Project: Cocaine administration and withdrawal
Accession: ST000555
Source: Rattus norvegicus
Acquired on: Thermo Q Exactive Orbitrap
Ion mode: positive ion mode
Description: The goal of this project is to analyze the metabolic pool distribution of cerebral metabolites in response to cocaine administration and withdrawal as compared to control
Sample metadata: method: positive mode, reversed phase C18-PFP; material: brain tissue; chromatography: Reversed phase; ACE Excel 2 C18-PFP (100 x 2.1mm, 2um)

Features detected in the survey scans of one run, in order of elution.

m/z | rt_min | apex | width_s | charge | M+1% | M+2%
321.0 | 3.73 | 7.8e4 | 2 | - | - | -
407.1 | 3.73 | 7.6e4 | 2 | 1 | 42 | -
409.0 | 3.73 | 6.5e4 | 2 | 1 | 43 | -
363.2 | 3.73 | 6.3e4 | 2 | 1 | 40 | -
431.0 | 3.73 | 5.9e4 | 2 | - | - | -
402.0 | 3.73 | 5.2e4 | 3 | - | - | -
386.0 | 3.73 | 4.3e4 | 2 | - | - | -
190.1 | 3.73 | 3.9e4 | 4 | - | - | -
459.1 | 3.73 | 3.7e4 | 3 | - | - | -
318.1 | 3.73 | 3.6e4 | 4 | - | - | -
374.1 | 3.73 | 3.4e4 | 2 | - | - | -
557.7 | 3.73 | 3.3e4 | 2 | - | - | -
392.1 | 3.73 | 3.3e4 | 6 | - | - | -
411.1 | 3.73 | 3.2e4 | 3 | - | - | -
406.3 | 3.74 | 7.1e4 | 2 | - | - | -
562.4 | 3.74 | 5.4e4 | 4 | 1 | 41 | -
833.6 | 3.74 | 3.7e4 | 2 | - | - | -
297.2 | 3.74 | 3.7e4 | 3 | - | - | -
319.1 | 3.74 | 3.4e4 | 4 | - | - | -
345.2 | 3.75 | 8.8e4 | 2 | - | - | -
361.2 | 3.75 | 8.5e4 | 2 | - | - | -
954.3 | 3.75 | 6.2e4 | 2 | - | - | -
346.2 | 3.75 | 6.1e4 | 2 | - | - | -
360.2 | 3.75 | 5.5e4 | 3 | - | - | -
918.2 | 3.75 | 4.7e4 | 2 | 1 | 52 | -
362.2 | 3.75 | 4.6e4 | 4 | - | - | -
700.9 | 3.75 | 4.5e4 | 3 | 1 | 34 | -
383.3 | 3.75 | 3.4e4 | 3 | - | - | -
378.0 | 3.75 | 1.5e5 | 2 | 1 | 32 | 14
377.1 | 3.75 | 1.1e5 | 2 | - | - | -
954.9 | 3.75 | 7.2e4 | 3 | - | - | -
376.1 | 3.75 | 7.0e4 | 2 | - | - | -
276.1 | 3.75 | 6.1e4 | 2 | - | - | -
934.2 | 3.75 | 5.1e4 | 5 | - | - | -
713.9 | 3.75 | 3.9e4 | 2 | - | - | -
733.2 | 3.75 | 3.4e4 | 2 | 1 | 53 | -
874.2 | 3.76 | 5.4e4 | 3 | - | - | -
871.7 | 3.76 | 4.4e4 | 6 | - | - | -
923.8 | 3.76 | 3.8e4 | 4 | - | - | -
185.2 | 3.77 | 8.8e4 | 7 | - | - | -
233.2 | 3.77 | 3.1e4 | 11 | - | - | -
375.1 | 3.77 | 6.8e4 | 3 | - | - | -
250.1 | 3.77 | 3.8e4 | 2 | - | - | -
584.5 | 3.78 | 5.8e4 | 4 | 1 | 27 | -
194.1 | 3.78 | 5.6e4 | 4 | - | - | -
921.7 | 3.78 | 3.8e4 | 3 | 1 | 40 | -
436.9 | 3.79 | 1.2e5 | 2 | 1 | 29 | -
95.4 | 3.79 | 1.1e5 | 11 | - | - | -
895.1 | 3.79 | 6.8e4 | 3 | - | - | -
903.5 | 3.79 | 6.1e4 | 4 | - | - | -
890.9 | 3.79 | 5.2e4 | 2 | - | - | -
428.3 | 3.79 | 5.2e4 | 2 | 1 | 25 | -
881.6 | 3.79 | 4.2e4 | 4 | - | - | -
935.1 | 3.79 | 4.1e4 | 3 | - | - | -
852.3 | 3.79 | 4.1e4 | 5 | 1 | 54 | -
897.9 | 3.79 | 1.4e5 | 3 | - | - | -
887.5 | 3.79 | 1.2e5 | 3 | 1 | 72 | -
313.0 | 3.79 | 7.4e4 | 8 | - | - | -
885.5 | 3.79 | 4.7e4 | 4 | - | - | -
823.8 | 3.79 | 4.3e4 | 2 | - | - | -
905.2 | 3.79 | 4.2e4 | 2 | - | - | -
910.8 | 3.79 | 4.1e4 | 5 | 1 | 82 | -
908.5 | 3.79 | 3.7e4 | 4 | - | - | -
909.7 | 3.79 | 3.4e4 | 6 | - | - | -
952.2 | 3.79 | 3.3e4 | 4 | 1 | 88 | -
894.5 | 3.80 | 1.2e5 | 2 | 1 | 37 | -
896.6 | 3.80 | 1.2e5 | 3 | - | - | -
887.9 | 3.80 | 1.1e5 | 3 | - | - | -
893.0 | 3.80 | 9.4e4 | 2 | 1 | 73 | -
886.6 | 3.80 | 5.7e4 | 4 | - | - | -
903.8 | 3.80 | 5.5e4 | 4 | - | - | -
913.3 | 3.80 | 5.2e4 | 2 | 1 | 76 | -
930.5 | 3.80 | 4.5e4 | 2 | - | - | -
846.1 | 3.80 | 3.8e4 | 4 | 1 | 72 | -
928.2 | 3.80 | 3.4e4 | 5 | - | - | -
900.5 | 3.81 | 9.3e4 | 3 | 1 | 38 | -
879.2 | 3.81 | 5.3e4 | 2 | - | - | -
904.5 | 3.81 | 5.1e4 | 4 | 1 | 76 | -
902.9 | 3.81 | 4.8e4 | 1 | - | - | -
832.6 | 3.81 | 4.7e4 | 4 | - | - | -
847.8 | 3.81 | 4.2e4 | 2 | - | - | -
922.5 | 3.81 | 3.9e4 | 3 | - | - | -
962.1 | 3.81 | 3.6e4 | 2 | - | - | -
958.1 | 3.81 | 3.3e4 | 2 | - | - | -
909.0 | 3.81 | 3.1e4 | 3 | - | - | -
755.9 | 3.81 | 5.3e4 | 3 | - | - | -
884.7 | 3.81 | 5.2e4 | 3 | - | - | -
920.3 | 3.81 | 3.2e4 | 2 | - | - | -
606.6 | 3.82 | 5.3e4 | 2 | 1 | 35 | -
526.5 | 3.82 | 4.4e4 | 2 | - | - | -
871.4 | 3.82 | 4.1e4 | 4 | - | - | -
272.0 | 3.82 | 3.9e4 | 3 | - | - | -
883.0 | 3.82 | 3.8e4 | 2 | - | - | -
460.4 | 3.82 | 3.3e4 | 3 | - | - | -
265.2 | 3.82 | 3.2e4 | 2 | - | - | -
165.1 | 3.83 | 1.0e5 | 3 | - | - | -
874.9 | 3.83 | 6.0e4 | 3 | - | - | -
930.0 | 3.83 | 5.6e4 | 3 | - | - | -
450.3 | 3.84 | 8.2e4 | 2 | 1 | 22 | -
858.7 | 3.84 | 6.3e4 | 3 | 1 | 31 | 25
193.2 | 3.84 | 5.6e4 | 4 | - | - | -
873.0 | 3.84 | 5.5e4 | 3 | - | - | -
228.1 | 3.84 | 5.1e4 | 3 | - | - | -
862.7 | 3.84 | 4.7e4 | 3 | 1 | 82 | -
859.3 | 3.84 | 4.3e4 | 5 | - | - | -
340.3 | 3.84 | 3.8e4 | 4 | - | - | -
864.9 | 3.84 | 3.6e4 | 3 | - | - | -
869.0 | 3.84 | 3.6e4 | 2 | 1 | 77 | -
880.1 | 3.84 | 3.3e4 | 3 | - | - | -
469.9 | 3.84 | 6.3e4 | 3 | - | - | -
872.4 | 3.84 | 6.0e4 | 5 | - | - | -
459.4 | 3.84 | 5.3e4 | 3 | - | - | -
864.6 | 3.84 | 5.1e4 | 3 | - | - | -
230.1 | 3.84 | 4.9e4 | 4 | - | - | -
208.4 | 3.84 | 3.2e4 | 6 | - | - | -
317.2 | 3.85 | 8.4e4 | 2 | - | - | -
351.1 | 3.85 | 6.2e4 | 2 | - | - | -
857.7 | 3.85 | 5.7e4 | 2 | - | - | -
316.2 | 3.85 | 4.8e4 | 3 | - | - | -
333.2 | 3.86 | 1.0e5 | 2 | - | - | -
206.1 | 3.86 | 7.8e4 | 3 | - | - | -
952.8 | 3.86 | 4.9e4 | 3 | - | - | -
779.7 | 3.86 | 4.9e4 | 2 | 1 | 34 | -
206.3 | 3.86 | 1.0e5 | 4 | - | - | -
189.1 | 3.86 | 4.2e4 | 3 | - | - | -
722.2 | 3.86 | 3.5e4 | 3 | 1 | 39 | -
725.0 | 3.87 | 6.4e4 | 2 | - | - | -
157.2 | 3.87 | 4.3e4 | 5 | - | - | -
716.6 | 3.87 | 3.8e4 | 2 | - | - | -
482.4 | 3.88 | 6.7e4 | 2 | - | - | -
951.5 | 3.88 | 5.0e4 | 2 | - | - | -
334.2 | 3.89 | 9.9e4 | 3 | - | - | -
480.8 | 3.89 | 9.9e4 | 2 | - | - | -
352.2 | 3.89 | 8.6e4 | 2 | 1 | 19 | -
628.3 | 3.89 | 7.6e4 | 4 | - | - | -
650.5 | 3.89 | 6.0e4 | 3 | - | - | -
472.4 | 3.89 | 5.5e4 | 2 | - | - | -
635.1 | 3.89 | 5.1e4 | 2 | - | - | -
633.8 | 3.89 | 5.0e4 | 2 | - | - | -
851.3 | 3.89 | 4.9e4 | 5 | - | - | -
714.8 | 3.89 | 4.7e4 | 4 | - | - | -
636.8 | 3.89 | 3.9e4 | 1 | - | - | -
957.7 | 3.89 | 3.7e4 | 3 | 1 | 52 | -
626.0 | 3.89 | 1.5e5 | 2 | 1 | 58 | -
324.3 | 3.89 | 1.4e5 | 2 | - | - | -
620.0 | 3.89 | 1.2e5 | 1 | - | - | -
620.9 | 3.89 | 1.0e5 | 2 | 1 | 65 | -
401.1 | 3.89 | 9.2e4 | 2 | - | - | -
490.0 | 3.89 | 8.8e4 | 4 | - | - | -
325.3 | 3.89 | 7.6e4 | 2 | 1 | 34 | 20
656.1 | 3.89 | 7.3e4 | 2 | - | - | -
404.1 | 3.89 | 6.5e4 | 3 | - | - | -
631.6 | 3.89 | 6.2e4 | 1 | - | - | -
622.9 | 3.89 | 6.2e4 | 2 | - | - | -
402.1 | 3.89 | 6.1e4 | 2 | - | - | -
629.2 | 3.89 | 6.0e4 | 3 | - | - | -
410.1 | 3.89 | 5.9e4 | 3 | - | - | -
635.8 | 3.89 | 5.8e4 | 2 | - | - | -
927.6 | 3.89 | 5.6e4 | 3 | 1 | 69 | -
922.5 | 3.89 | 5.1e4 | 3 | 1 | 84 | -
657.1 | 3.89 | 5.0e4 | 3 | 1 | 56 | -
850.8 | 3.89 | 5.0e4 | 3 | - | - | -
931.1 | 3.89 | 4.8e4 | 2 | 1 | 83 | -
630.4 | 3.89 | 4.8e4 | 2 | - | - | -
405.2 | 3.89 | 4.8e4 | 2 | - | - | -
411.2 | 3.89 | 4.6e4 | 2 | - | - | -
651.2 | 3.89 | 4.6e4 | 5 | - | - | -
924.6 | 3.89 | 4.4e4 | 3 | - | - | -
403.1 | 3.89 | 4.3e4 | 3 | - | - | -
965.9 | 3.89 | 4.1e4 | 6 | 1 | 70 | -
412.2 | 3.89 | 4.1e4 | 3 | - | - | -
387.2 | 3.89 | 4.0e4 | 4 | 1 | 43 | -
855.2 | 3.89 | 3.8e4 | 8 | - | - | -
134.2 | 3.89 | 3.7e4 | 2 | - | - | -
976.7 | 3.89 | 3.5e4 | 3 | - | - | -
323.3 | 3.89 | 3.4e4 | 3 | - | - | -
953.7 | 3.89 | 3.2e4 | 3 | - | - | -
414.2 | 3.89 | 3.2e4 | 3 | - | - | -
497.4 | 3.89 | 3.2e4 | 3 | - | - | -
386.2 | 3.89 | 3.1e4 | 5 | - | - | -
653.6 | 3.89 | 3.1e4 | 4 | - | - | -
317.8 | 3.90 | 1.4e5 | 2 | - | - | -
218.1 | 3.91 | 4.3e4 | 5 | - | - | -
929.4 | 3.91 | 3.4e4 | 4 | - | - | -
329.8 | 3.91 | 3.2e4 | 9 | - | - | -
173.0 | 3.91 | 8.2e4 | 43 | - | - | -
222.0 | 3.91 | 3.5e4 | 3 | - | - | -
833.2 | 3.92 | 6.0e4 | 3 | 1 | 38 | -
335.2 | 3.92 | 5.8e4 | 2 | - | - | -
837.9 | 3.92 | 5.2e4 | 3 | - | - | -
190.1 | 3.92 | 3.7e4 | 3 | - | - | -
846.1 | 3.93 | 1.4e5 | 2 | 1 | 73 | -
502.9 | 3.93 | 1.0e5 | 2 | - | - | -
849.0 | 3.93 | 8.9e4 | 3 | - | - | -
832.7 | 3.93 | 8.6e4 | 3 | 1 | 28 | -
504.2 | 3.93 | 5.8e4 | 2 | 1 | 29 | -
842.1 | 3.93 | 4.9e4 | 5 | - | - | -
494.3 | 3.93 | 4.8e4 | 2 | - | - | -
672.5 | 3.93 | 3.9e4 | 3 | - | - | -
852.3 | 3.93 | 3.8e4 | 2 | - | - | -
